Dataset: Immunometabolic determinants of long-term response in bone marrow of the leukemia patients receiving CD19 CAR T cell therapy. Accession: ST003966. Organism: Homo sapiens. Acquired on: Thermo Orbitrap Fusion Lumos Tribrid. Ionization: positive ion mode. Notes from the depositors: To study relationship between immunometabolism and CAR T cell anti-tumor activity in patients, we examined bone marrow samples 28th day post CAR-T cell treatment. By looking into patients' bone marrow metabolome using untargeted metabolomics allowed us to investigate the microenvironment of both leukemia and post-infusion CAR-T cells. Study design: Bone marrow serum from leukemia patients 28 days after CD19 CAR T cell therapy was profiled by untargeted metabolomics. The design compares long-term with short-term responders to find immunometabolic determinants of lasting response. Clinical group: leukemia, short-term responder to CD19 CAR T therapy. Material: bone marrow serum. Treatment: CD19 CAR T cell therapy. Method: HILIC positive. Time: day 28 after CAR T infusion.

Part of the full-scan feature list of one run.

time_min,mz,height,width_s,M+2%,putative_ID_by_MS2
0.90,223.0638,2.9e7,3,-,
0.90,554.1756,1.8e7,2,31,
0.90,429.3726,1.6e7,3,-,
0.90,248.0590,1.4e7,3,-,
0.90,445.1200,7.3e6,3,22,
0.90,224.0634,3.2e6,3,-,
0.90,429.0888,2.6e6,3,22,
0.90,537.1490,2.5e6,2,32,
0.90,308.0259,2.5e6,2,15,
0.90,225.0606,2.5e6,3,-,
0.90,249.0586,2.2e6,3,-,
0.90,447.3832,2.1e6,3,-,
0.90,430.3795,1.7e7,3,4,
0.90,297.0826,1.2e7,2,13,
0.90,299.0618,8.3e6,3,11,
0.90,281.0511,7.2e6,3,-,
0.90,463.1305,6.9e6,2,26,C23H22F3N2O3S+
0.90,322.0778,3.7e6,3,13,
0.90,480.1569,3.2e6,2,22,
0.90,445.3676,2.7e6,5,-,
0.90,149.0449,2.6e6,3,-,
0.90,167.0554,1.9e6,3,-,
0.90,383.1012,1.8e6,3,20,
0.91,446.3991,2.0e7,3,5,C29H52NO2+
0.91,428.3886,6.7e6,3,-,
0.92,399.2506,5.8e6,3,-,
0.93,369.3515,4.9e6,2,-,C27H45+
0.93,430.2435,3.3e6,2,-,
0.94,338.3418,5.2e6,2,-,
0.94,568.4269,3.1e6,3,-,
0.94,226.1803,2.9e6,3,-,C13H24NO2+
0.94,308.2434,2.5e6,2,-,
0.94,366.2849,2.1e6,3,-,
0.94,209.1536,2.1e6,3,-,
0.95,376.2594,9.8e7,2,-,C21H34N3O3+
0.95,393.2861,4.8e7,2,-,
0.95,122.0964,5.8e6,12,-,C8H12N+
0.95,542.4261,3.7e6,2,-,
0.95,148.0757,2.7e6,2,-,
0.95,294.2277,2.2e6,2,-,
